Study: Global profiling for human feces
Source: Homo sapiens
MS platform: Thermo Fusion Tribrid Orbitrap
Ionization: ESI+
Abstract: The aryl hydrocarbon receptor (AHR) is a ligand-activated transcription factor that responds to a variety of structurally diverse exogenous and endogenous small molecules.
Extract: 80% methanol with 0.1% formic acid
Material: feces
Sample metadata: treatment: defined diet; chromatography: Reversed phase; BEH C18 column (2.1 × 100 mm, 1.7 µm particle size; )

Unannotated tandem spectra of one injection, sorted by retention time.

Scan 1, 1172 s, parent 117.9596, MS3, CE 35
strong (>30%): 67.191 75.136 76.934 78.350 86.610

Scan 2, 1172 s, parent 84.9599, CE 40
strong (>30%): 56.965 84.960
medium (5-30%): 68.025

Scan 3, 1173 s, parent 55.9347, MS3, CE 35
strong (>30%): 55.935
weak (<5%): 50.360 52.147 52.207 53.460 54.271

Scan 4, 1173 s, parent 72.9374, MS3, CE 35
strong (>30%): 55.935 72.937

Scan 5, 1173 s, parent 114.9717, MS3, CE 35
strong (>30%): 55.935
medium (5-30%): 58.446

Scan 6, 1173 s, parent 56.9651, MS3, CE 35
strong (>30%): 50.855 50.873 52.909 54.541 56.965

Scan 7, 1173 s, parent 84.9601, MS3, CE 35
strong (>30%): 50.522 51.471 52.175 53.234 53.944 54.606 60.637 61.344 63.228 63.678 75.553 77.170 77.920 80.039

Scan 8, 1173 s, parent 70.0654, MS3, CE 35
strong (>30%): 70.065
medium (5-30%): 50.618 55.737 55.743 56.774 59.261 62.020 66.237 67.418 68.050

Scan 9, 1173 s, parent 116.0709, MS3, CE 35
strong (>30%): 79.008 79.134 80.519 85.598 97.818

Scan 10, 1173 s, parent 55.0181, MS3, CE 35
strong (>30%): 53.818 53.954

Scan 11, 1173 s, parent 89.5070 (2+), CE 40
strong (>30%): 72.937 113.964 131.974
medium (5-30%): 55.935 87.004 96.010 98.512 99.948 108.959
weak (<5%): 71.940 112.967 154.991

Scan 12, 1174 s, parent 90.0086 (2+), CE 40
strong (>30%): 72.937 113.964
medium (5-30%): 55.935 77.999 87.004 99.948
weak (<5%): 72.081 73.938 108.958 114.966 131.974

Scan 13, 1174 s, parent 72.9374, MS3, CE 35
strong (>30%): 55.935 72.937
weak (<5%): 57.115

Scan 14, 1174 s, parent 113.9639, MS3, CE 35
strong (>30%): 72.937
weak (<5%): 113.964

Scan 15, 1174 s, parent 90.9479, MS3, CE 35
strong (>30%): 72.937
weak (<5%): 55.935 66.430

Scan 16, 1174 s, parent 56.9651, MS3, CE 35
strong (>30%): 53.516 56.965

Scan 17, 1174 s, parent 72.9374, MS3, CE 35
strong (>30%): 72.938

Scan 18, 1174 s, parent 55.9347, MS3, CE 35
strong (>30%): 53.732 55.935

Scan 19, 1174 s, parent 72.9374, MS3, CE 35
strong (>30%): 55.935 72.937

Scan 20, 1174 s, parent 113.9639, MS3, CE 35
strong (>30%): 72.937
weak (<5%): 113.964

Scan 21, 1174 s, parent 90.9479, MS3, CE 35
strong (>30%): 72.937
weak (<5%): 55.935

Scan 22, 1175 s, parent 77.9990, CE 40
strong (>30%): 72.937
medium (5-30%): 55.935 55.972 74.370

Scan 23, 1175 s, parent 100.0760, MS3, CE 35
strong (>30%): 56.050 100.076
medium (5-30%): 87.865

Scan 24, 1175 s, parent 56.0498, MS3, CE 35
strong (>30%): 50.026 50.300 50.922 50.941 51.059 51.800 53.615 53.778 56.050

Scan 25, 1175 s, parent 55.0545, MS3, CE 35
strong (>30%): 50.895 51.174 52.290

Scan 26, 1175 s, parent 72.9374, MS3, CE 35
strong (>30%): 53.544 55.935

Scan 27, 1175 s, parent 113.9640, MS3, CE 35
strong (>30%): 52.298 58.721

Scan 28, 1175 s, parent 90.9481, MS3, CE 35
strong (>30%): 52.608 55.955 67.303

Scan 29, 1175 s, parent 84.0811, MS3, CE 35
strong (>30%): 56.050 84.081
medium (5-30%): 55.055 67.055

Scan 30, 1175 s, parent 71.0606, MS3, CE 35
strong (>30%): 55.029 71.061
medium (5-30%): 56.515

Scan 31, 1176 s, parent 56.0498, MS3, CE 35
strong (>30%): 50.046 52.211 52.946 54.478

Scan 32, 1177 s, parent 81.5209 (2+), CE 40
strong (>30%): 56.965 58.505
medium (5-30%): 67.510
weak (<5%): 53.039 70.013 79.018

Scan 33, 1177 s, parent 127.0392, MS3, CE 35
strong (>30%): 127.039
medium (5-30%): 53.039 109.029
weak (<5%): 55.018 104.423

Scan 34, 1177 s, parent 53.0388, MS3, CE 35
strong (>30%): 51.584 51.751 51.971

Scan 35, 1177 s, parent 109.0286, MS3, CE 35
strong (>30%): 53.039 109.029
medium (5-30%): 86.173

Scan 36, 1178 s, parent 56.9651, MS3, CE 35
strong (>30%): 56.965
weak (<5%): 52.868

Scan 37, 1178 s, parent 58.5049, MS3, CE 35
strong (>30%): 56.965
medium (5-30%): 50.581 55.191 55.465 56.299

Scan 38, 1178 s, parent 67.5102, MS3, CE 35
strong (>30%): 55.432 56.965 58.870

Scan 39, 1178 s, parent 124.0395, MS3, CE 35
strong (>30%): 80.050 124.039
medium (5-30%): 63.995 65.911 78.034 96.045

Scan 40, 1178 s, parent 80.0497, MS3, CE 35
strong (>30%): 80.050
medium (5-30%): 53.039

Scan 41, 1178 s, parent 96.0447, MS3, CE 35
strong (>30%): 96.045
medium (5-30%): 78.034

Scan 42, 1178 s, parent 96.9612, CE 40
strong (>30%): 55.935
medium (5-30%): 55.018 72.938 95.049

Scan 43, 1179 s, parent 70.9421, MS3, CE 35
strong (>30%): 53.939 70.942

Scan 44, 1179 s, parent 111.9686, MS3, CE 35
strong (>30%): 70.942
medium (5-30%): 53.188 54.548 56.296 59.469 63.224 70.670 80.550 81.688 90.980 91.813 93.155 94.584 109.065

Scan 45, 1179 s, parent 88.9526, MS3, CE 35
strong (>30%): 70.809 70.942

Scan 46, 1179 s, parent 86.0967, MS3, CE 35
strong (>30%): 50.979 72.254

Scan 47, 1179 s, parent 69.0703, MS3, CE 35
strong (>30%): 50.218 51.365 51.558 51.953 52.387 52.414 54.961 58.424 58.947 59.086 60.149 60.625 61.866 62.988

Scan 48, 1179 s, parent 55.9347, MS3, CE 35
strong (>30%): 50.366 50.580 51.003 53.562 53.647 55.935

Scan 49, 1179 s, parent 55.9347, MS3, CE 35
strong (>30%): 55.935

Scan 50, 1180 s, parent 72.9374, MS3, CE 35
strong (>30%): 55.935 72.937
weak (<5%): 63.806

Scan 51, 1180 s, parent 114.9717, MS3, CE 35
strong (>30%): 55.935
medium (5-30%): 50.268 57.194 57.897 61.399 72.938 88.231 91.760

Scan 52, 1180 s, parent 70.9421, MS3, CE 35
strong (>30%): 53.940 70.942

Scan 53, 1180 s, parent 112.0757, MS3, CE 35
strong (>30%): 51.015 52.652 60.541 66.940 69.612 72.484 77.446 85.284 90.569 94.055 95.101 98.640 98.654 106.672

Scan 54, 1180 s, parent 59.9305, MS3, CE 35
strong (>30%): 50.248 50.925 51.755 52.041 52.381 53.216 53.448 55.119 57.513

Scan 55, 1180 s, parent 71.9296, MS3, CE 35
strong (>30%): 55.935 71.929
medium (5-30%): 60.227 65.125

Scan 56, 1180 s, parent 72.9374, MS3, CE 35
strong (>30%): 55.935 72.937
medium (5-30%): 54.337

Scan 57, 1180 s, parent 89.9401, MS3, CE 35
strong (>30%): 71.930 72.937
medium (5-30%): 67.623

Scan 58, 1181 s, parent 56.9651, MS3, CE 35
strong (>30%): 52.422 56.965

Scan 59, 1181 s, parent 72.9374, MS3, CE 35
strong (>30%): 58.720 63.951 72.937

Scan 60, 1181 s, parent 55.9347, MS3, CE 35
strong (>30%): 50.132 51.805

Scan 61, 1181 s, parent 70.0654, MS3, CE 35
strong (>30%): 70.065
medium (5-30%): 54.329 60.368

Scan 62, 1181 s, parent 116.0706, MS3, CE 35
strong (>30%): 81.464 111.200 112.699

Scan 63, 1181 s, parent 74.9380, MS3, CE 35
strong (>30%): 50.892 51.291 52.809 53.344 53.636 55.270 57.935 59.445 60.537 61.352 65.409 66.176 68.954 69.472

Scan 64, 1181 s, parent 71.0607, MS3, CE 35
strong (>30%): 56.037 71.061
medium (5-30%): 55.030 57.093

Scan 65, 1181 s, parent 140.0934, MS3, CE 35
strong (>30%): 70.040 71.061 103.438 140.093
medium (5-30%): 50.252

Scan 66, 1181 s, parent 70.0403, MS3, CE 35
strong (>30%): 50.385 51.340 51.764 53.425 53.744 55.505 56.976 61.110 61.761 62.168

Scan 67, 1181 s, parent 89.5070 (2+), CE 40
strong (>30%): 72.937 113.964 131.974
medium (5-30%): 55.935 87.004 96.010 99.948 108.958
weak (<5%): 71.941 98.512 117.959 154.990

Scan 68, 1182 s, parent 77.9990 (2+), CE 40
strong (>30%): 72.937 113.964
medium (5-30%): 55.935 90.948 99.949
weak (<5%): 50.011 70.005 87.005 107.941

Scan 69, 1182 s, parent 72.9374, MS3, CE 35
strong (>30%): 55.935 72.937

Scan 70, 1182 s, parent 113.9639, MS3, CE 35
strong (>30%): 72.937
weak (<5%): 71.940 90.949 113.964

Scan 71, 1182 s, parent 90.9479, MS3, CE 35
strong (>30%): 72.937
weak (<5%): 55.935 76.708 85.831

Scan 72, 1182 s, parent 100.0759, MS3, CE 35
strong (>30%): 56.050 100.076
medium (5-30%): 55.055 67.395

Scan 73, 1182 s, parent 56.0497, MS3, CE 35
strong (>30%): 51.514 53.108 54.219 56.050
medium (5-30%): 50.081

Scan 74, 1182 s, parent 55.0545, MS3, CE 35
strong (>30%): 51.085 52.926

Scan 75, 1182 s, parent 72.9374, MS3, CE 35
strong (>30%): 72.938
medium (5-30%): 66.256

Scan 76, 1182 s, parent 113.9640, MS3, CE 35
strong (>30%): 67.184 99.952

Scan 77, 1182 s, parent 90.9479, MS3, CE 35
strong (>30%): 58.214 85.647

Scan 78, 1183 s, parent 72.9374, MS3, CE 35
strong (>30%): 55.935 72.937

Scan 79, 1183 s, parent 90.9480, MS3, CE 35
strong (>30%): 72.937
medium (5-30%): 64.052 67.768

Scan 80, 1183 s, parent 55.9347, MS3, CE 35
strong (>30%): 55.935

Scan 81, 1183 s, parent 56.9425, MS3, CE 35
strong (>30%): 55.935 56.942
medium (5-30%): 56.487

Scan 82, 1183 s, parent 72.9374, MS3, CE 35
strong (>30%): 55.935 72.937

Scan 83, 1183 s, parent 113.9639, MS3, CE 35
strong (>30%): 72.937
medium (5-30%): 69.732 74.735 86.114

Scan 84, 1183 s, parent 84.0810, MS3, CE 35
strong (>30%): 56.050 84.081
medium (5-30%): 55.054 82.065
weak (<5%): 53.615 65.064 67.055 76.821

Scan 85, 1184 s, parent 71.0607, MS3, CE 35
strong (>30%): 55.030 56.038 71.061

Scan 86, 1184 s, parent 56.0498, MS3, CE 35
strong (>30%): 52.636 52.789 53.724 53.870 53.975

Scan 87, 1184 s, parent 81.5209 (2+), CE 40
strong (>30%): 56.965 58.505
medium (5-30%): 67.510
weak (<5%): 53.039 70.013 76.515 79.018 79.055

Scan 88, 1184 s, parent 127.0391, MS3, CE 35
strong (>30%): 127.039
medium (5-30%): 53.039 109.029

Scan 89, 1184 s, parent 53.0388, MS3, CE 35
strong (>30%): 53.039

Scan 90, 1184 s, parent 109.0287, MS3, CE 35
strong (>30%): 53.039 109.028
medium (5-30%): 80.643

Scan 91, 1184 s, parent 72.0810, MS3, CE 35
strong (>30%): 72.081
medium (5-30%): 55.054 57.058 59.155 70.066
